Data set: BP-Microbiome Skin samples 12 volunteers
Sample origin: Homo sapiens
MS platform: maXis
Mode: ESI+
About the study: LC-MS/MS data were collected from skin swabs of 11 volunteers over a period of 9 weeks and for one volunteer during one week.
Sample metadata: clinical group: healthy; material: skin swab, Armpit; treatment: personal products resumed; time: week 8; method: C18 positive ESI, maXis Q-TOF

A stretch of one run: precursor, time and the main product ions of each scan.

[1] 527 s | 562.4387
{"peak_list": [[107.968, 551], [115.112, 523], [117.094, 681], [173.154, 999], [200.947, 523], [209.030, 961], [237.024, 719], [265.965, 532], [272.695, 560], [303.113, 532], [349.251, 541], [418.851, 570], [514.775, 560], [553.929, 560], [559.372, 738], [559.856, 915], [560.355, 961], [560.862, 616]]}

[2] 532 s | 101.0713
{"peak_list": [[100.073, 351], [101.070, 999]]}

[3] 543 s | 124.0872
{"peak_list": [[84.047, 235], [124.088, 999]]}

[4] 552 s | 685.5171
{"peak_list": [[99.080, 350], [117.092, 999], [157.122, 794], [192.947, 227], [215.163, 451], [226.948, 280], [233.171, 350], [291.222, 526], [291.891, 227], [293.701, 403], [302.204, 230], [411.273, 312], [603.433, 252], [610.893, 252], [611.418, 359], [679.468, 309], [683.487, 249], [685.517, 315]]}

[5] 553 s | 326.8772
{"peak_list": [[90.975, 365], [91.982, 495], [135.004, 434], [158.119, 434], [158.964, 999], [159.964, 130], [160.916, 330], [160.969, 408], [176.148, 391], [220.874, 348], [243.892, 191], [253.909, 408], [258.746, 52], [259.114, 330], [260.954, 148], [261.890, 235], [281.905, 269], [282.883, 261]]}

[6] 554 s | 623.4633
{"peak_list": [[115.113, 999], [117.093, 528], [173.154, 837], [175.130, 497], [203.168, 419], [215.154, 413], [216.842, 345], [231.196, 570], [231.244, 366], [264.867, 419], [269.716, 408], [289.244, 356], [423.339, 439], [428.302, 350], [620.425, 392], [621.031, 356], [621.485, 356], [623.464, 486]]}

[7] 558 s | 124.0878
{"peak_list": [[76.004, 216], [124.088, 999]]}

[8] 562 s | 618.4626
{"peak_list": [[97.067, 106], [101.096, 284], [115.075, 158], [115.112, 999], [115.135, 174], [117.090, 993], [173.153, 821], [174.152, 153], [174.918, 108], [175.134, 514], [176.136, 121], [193.145, 128], [215.176, 100], [233.174, 582], [269.719, 100], [291.222, 159], [309.225, 136], [349.259, 197]]}

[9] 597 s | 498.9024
{"peak_list": [[90.978, 133], [107.966, 122], [133.089, 82], [158.965, 538], [176.975, 79], [182.894, 92], [226.952, 999], [227.014, 135], [228.953, 80], [230.001, 94], [252.878, 102], [294.955, 90], [338.104, 80], [362.928, 108], [373.882, 102], [430.918, 102], [473.982, 128], [474.021, 118]]}

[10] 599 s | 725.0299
{"peak_list": [[251.163, 284], [259.152, 314], [280.188, 353], [281.167, 284], [289.131, 349], [289.180, 301], [299.238, 323], [307.146, 380], [309.193, 319], [309.700, 319], [619.347, 292], [695.474, 881], [695.981, 999], [696.480, 633], [696.992, 428], [706.465, 624], [722.539, 279], [725.028, 454]]}

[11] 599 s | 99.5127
{"peak_list": [[79.020, 119], [87.004, 205], [88.005, 165], [88.023, 999], [89.002, 111], [89.023, 88], [90.021, 70], [91.028, 138], [96.011, 187], [97.010, 579], [97.029, 459], [98.009, 107]]}

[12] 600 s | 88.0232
{"peak_list": [[77.998, 345], [79.018, 999], [86.002, 155], [88.024, 535]]}

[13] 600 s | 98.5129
{"peak_list": [[77.998, 106], [79.019, 62], [87.005, 999], [88.007, 53], [88.024, 190], [89.028, 30], [96.010, 617], [97.010, 162]]}
